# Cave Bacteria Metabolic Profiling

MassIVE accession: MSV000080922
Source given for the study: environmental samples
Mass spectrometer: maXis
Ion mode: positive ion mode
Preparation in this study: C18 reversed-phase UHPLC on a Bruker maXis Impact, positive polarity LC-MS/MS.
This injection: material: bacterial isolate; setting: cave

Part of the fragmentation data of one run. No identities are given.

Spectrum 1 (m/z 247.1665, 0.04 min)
MZ|Relative intensity
74.9551|3
96.9368|3
98.0614|3
101.8892|3
107.0602|12
108.0624|3
120.0792|4
124.0864|100
125.0906|12
138.0979|3
148.0865|26
149.0875|4
161.0846|3
165.1145|14
175.1011|3
189.1095|3
206.1347|3
220.8653|3

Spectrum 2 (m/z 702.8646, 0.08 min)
MZ|Relative intensity
81.0743|12
90.9770|26
95.0858|14
99.0758|11
99.1173|11
125.1286|14
138.0535|11
158.9613|39
226.9516|100
227.9539|19
282.2864|12
362.9289|22
482.2322|14
498.8998|11
555.1870|11
561.0099|12
563.5029|42
564.5110|43

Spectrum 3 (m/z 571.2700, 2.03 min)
MZ|Relative intensity
185.0548|17
187.1069|100
188.1097|18
199.1075|36
216.0954|11
217.1322|17
226.1173|12
227.1027|55
228.1313|11
234.1063|10
240.0968|16
258.1092|16
268.0923|59
269.0934|12
286.1010|45
340.1844|17
367.1591|23
428.2122|24

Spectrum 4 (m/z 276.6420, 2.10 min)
MZ|Relative intensity
84.0808|16
86.0945|20
93.0432|16
101.0663|12
110.0708|100
110.0956|11
111.0717|11
128.0683|11
139.0880|16
143.1174|15
146.0612|21
149.0197|12
156.0753|11
185.0902|11
188.0672|17
199.0851|10
227.1112|24
250.1141|11

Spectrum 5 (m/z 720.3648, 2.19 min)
MZ|Relative intensity
110.0705|8
129.1013|10
156.0757|8
226.1180|17
235.1185|13
253.1280|22
267.1144|13
323.1673|14
328.1613|8
331.1588|19
392.1635|10
428.2130|100
429.2124|9
468.2411|10
577.3052|17
605.3005|32
606.3038|14
720.3628|45

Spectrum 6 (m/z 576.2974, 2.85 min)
MZ|Relative intensity
110.0712|24
120.0807|48
155.0929|25
183.1484|39
195.1119|21
217.1260|63
218.1349|15
226.1172|40
229.1530|17
235.1175|31
245.1289|44
266.1234|35
314.1704|75
331.1609|60
363.1768|28
428.2129|100
429.2163|25
576.3033|15

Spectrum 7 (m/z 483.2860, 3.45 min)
MZ|Relative intensity
86.0964|9
126.0554|7
129.1013|6
167.1194|5
183.1489|35
195.1120|8
211.1435|25
215.1391|100
216.1425|13
230.1138|7
284.1248|5
294.1802|10
308.1971|18
312.1914|9
316.1842|5
391.2328|13
409.2433|12
426.2700|6

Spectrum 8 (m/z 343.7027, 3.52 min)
MZ|Relative intensity
112.0874|52
113.0711|10
120.0811|16
127.0859|24
140.0808|12
152.0817|9
154.0971|18
155.0815|37
157.1080|16
169.1082|76
186.1352|50
197.1029|59
214.1295|100
215.1325|10
217.1329|26
229.1543|33
310.1955|9
311.1831|17

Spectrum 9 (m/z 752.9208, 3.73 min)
MZ|Relative intensity
215.1392|100
216.1414|13
226.1190|29
229.1541|25
230.1130|9
316.1859|13
326.2079|9
340.1612|41
341.1639|9
344.1815|13
425.2494|12
453.2448|28
522.2637|9
635.3522|12
636.3426|9
638.3479|19
653.3598|22
654.3632|9

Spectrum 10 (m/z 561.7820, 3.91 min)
MZ|Relative intensity
116.0700|14
120.0821|15
136.0755|100
137.0788|12
155.0815|20
183.1490|18
217.1329|47
229.1545|12
230.1130|47
231.1152|10
235.1434|48
245.1260|21
252.1323|9
263.1382|21
337.2221|15
361.1946|12
365.2173|10
527.2906|10

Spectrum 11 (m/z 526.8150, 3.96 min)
MZ|Relative intensity
155.0823|9
169.0748|22
169.1339|21
171.1115|8
181.0981|12
183.1493|13
215.1382|27
225.1381|10
226.1506|8
229.1543|100
230.1585|11
266.1262|10
282.1602|15
310.1518|19
313.6909|8
395.2264|9
410.2498|8
411.2012|10

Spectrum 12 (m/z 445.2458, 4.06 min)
MZ|Relative intensity
120.0811|10
127.0868|16
136.0765|100
137.0787|8
155.0820|35
183.1499|8
217.1343|61
218.1373|10
229.1547|75
230.1584|8
235.1448|32
245.1287|34
246.1317|6
263.1393|7
286.1765|20
302.1520|7
383.2288|23
399.2030|15

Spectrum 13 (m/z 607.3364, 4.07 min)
MZ|Relative intensity
133.0629|7
136.0761|20
155.0819|20
183.1497|26
185.1654|22
211.1481|6
213.0877|19
213.1598|16
217.1342|17
230.1141|100
231.1176|10
240.1700|6
245.1273|15
252.1345|14
337.2230|36
338.2275|7
365.2180|18
408.1909|8

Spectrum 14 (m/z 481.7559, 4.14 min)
MZ|Relative intensity
120.0816|100
129.1038|6
143.1168|8
169.1004|7
171.1132|7
199.1078|29
217.1345|37
218.1355|6
223.1079|21
227.1038|37
228.1097|7
245.1282|29
246.1332|7
268.1683|8
298.1769|6
326.1712|22
374.1773|7
471.2280|11

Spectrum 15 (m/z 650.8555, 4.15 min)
MZ|Relative intensity
116.0727|14
155.0823|29
173.1301|28
183.1506|35
197.1294|15
201.1250|49
211.1442|32
213.0906|30
229.1566|29
230.1158|100
231.1184|21
244.1318|28
300.1940|38
326.2095|17
337.2252|38
365.2207|33
594.3258|19
609.3475|17

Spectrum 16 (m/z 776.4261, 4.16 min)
MZ|Relative intensity
120.0809|7
169.1344|7
197.1293|17
230.1142|27
245.1141|100
246.1164|10
296.1959|14
331.1610|13
342.1810|9
355.1626|8
395.2664|7
455.2645|12
472.2924|7
583.3239|31
584.3252|10
626.3495|8
707.4087|8
725.4189|14

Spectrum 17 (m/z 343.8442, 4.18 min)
MZ|Relative intensity
84.0812|25
110.0717|100
111.0794|13
120.0776|21
129.1038|30
147.1127|21
167.1195|13
181.0954|12
195.0857|11
213.0832|12
226.1297|12
231.1220|12
244.1672|18
255.1098|12
266.1603|14
270.1035|22
286.1419|12
341.1801|15

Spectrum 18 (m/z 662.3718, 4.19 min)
MZ|Relative intensity
148.0602|8
169.1332|8
171.1127|6
181.0957|7
197.1271|9
199.1087|10
245.1138|100
246.1159|13
296.1962|8
298.1752|26
342.1799|15
355.1594|10
397.2438|20
427.2697|7
455.2644|14
472.2927|7
496.3106|20
583.3212|19

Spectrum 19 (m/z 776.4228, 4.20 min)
MZ|Relative intensity
126.0552|9
183.1483|11
197.1276|18
211.1438|16
215.1405|14
217.1329|12
229.1537|21
230.1132|25
244.1301|13
245.1128|100
246.1131|10
296.1956|20
326.2073|17
331.1591|11
342.1812|10
583.3217|25
584.3281|11
725.4225|18

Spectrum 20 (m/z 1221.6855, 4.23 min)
MZ|Relative intensity
126.0550|15
197.1255|16
211.1423|15
215.1379|18
230.1128|15
245.1105|23
296.1967|42
314.1841|16
326.2047|15
410.2166|14
583.3185|45
584.3188|36
827.4291|83
828.4238|25
926.4913|29
977.5903|29
978.5980|15
1221.6886|100

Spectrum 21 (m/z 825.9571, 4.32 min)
MZ|Relative intensity
169.1328|14
197.1281|28
199.1076|27
227.1022|51
229.1169|16
230.1132|41
296.1963|33
331.1628|24
342.1805|17
344.1802|100
345.1829|20
395.2630|15
455.2632|18
583.3218|56
584.3222|19
626.3489|14
707.4053|23
725.4169|33

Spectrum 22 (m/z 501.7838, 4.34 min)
MZ|Relative intensity
110.0731|37
116.0680|35
120.0813|32
126.0563|31
136.0737|54
181.0984|28
188.0716|35
199.1070|38
211.1416|56
213.0862|34
213.1597|42
217.1343|39
229.1536|100
234.1292|29
247.1168|30
296.2065|28
300.1397|29
455.2611|32

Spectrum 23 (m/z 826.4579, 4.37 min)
MZ|Relative intensity
101.0707|36
183.1481|48
197.1290|27
199.1096|37
200.1411|44
211.1438|42
215.1391|31
227.1030|51
229.1158|26
229.1548|100
230.1125|48
244.1284|92
326.2051|76
342.1801|39
344.1814|99
583.3247|36
693.3611|26
715.3741|29

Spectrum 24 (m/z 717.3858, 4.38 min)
MZ|Relative intensity
120.0800|9
148.0610|9
169.1330|39
245.1127|100
246.1165|12
292.1276|14
310.1390|22
342.1791|15
381.2117|27
409.2062|48
410.2075|10
455.2620|16
480.2805|10
508.2742|35
509.2779|10
583.3217|35
584.3248|12
607.3404|8

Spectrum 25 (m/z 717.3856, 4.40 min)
MZ|Relative intensity
120.0801|13
169.1327|48
197.1280|20
245.1140|100
246.1171|15
310.1384|27
342.1791|20
381.2107|34
382.2151|13
409.2070|60
410.2092|12
455.2640|13
472.2888|13
480.2807|16
508.2773|33
509.2797|13
583.3215|48
584.3265|19

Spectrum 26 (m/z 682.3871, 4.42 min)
MZ|Relative intensity
169.1363|21
173.1272|23
183.1488|32
211.1438|22
226.1158|24
229.1539|23
230.1136|24
255.1093|23
263.1377|85
264.1422|20
326.1409|20
326.2068|25
340.1631|35
360.1901|100
361.1930|22
409.2426|23
453.2458|41
454.2510|20

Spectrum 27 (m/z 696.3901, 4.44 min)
MZ|Relative intensity
120.0797|10
183.1126|9
197.1272|9
200.1384|56
209.0930|9
228.1320|13
245.1130|100
246.1146|12
308.1943|10
314.1838|9
342.1809|16
358.2093|9
427.2674|14
455.2648|18
472.2915|9
583.3222|30
620.3371|8
638.3496|13

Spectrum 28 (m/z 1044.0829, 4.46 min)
MZ|Relative intensity
148.0592|6
245.1128|100
246.1145|12
342.1784|10
355.1616|6
356.1503|4
373.1690|6
455.2645|8
472.2910|5
486.2669|4
583.3215|23
584.3253|10
638.3477|6
827.4271|29
828.4316|15
926.4842|4
1032.6056|9
1033.5996|4

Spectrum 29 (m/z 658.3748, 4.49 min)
MZ|Relative intensity
148.0577|17
167.1157|16
183.1474|21
197.1262|22
211.1442|29
217.1333|18
229.1538|14
245.1128|100
314.1880|17
326.1635|15
342.1781|39
355.1567|14
427.2654|15
455.2625|21
537.3041|15
583.3210|38
584.3251|14
638.3409|16

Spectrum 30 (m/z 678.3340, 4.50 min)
MZ|Relative intensity
116.0697|15
183.1482|41
184.1529|11
211.1427|48
212.1463|7
229.1527|12
240.0492|7
258.0606|20
325.1397|100
326.1414|19
326.2066|25
327.2098|5
353.1344|51
354.1396|12
450.1847|10
451.1782|7
563.2642|7
678.3305|5
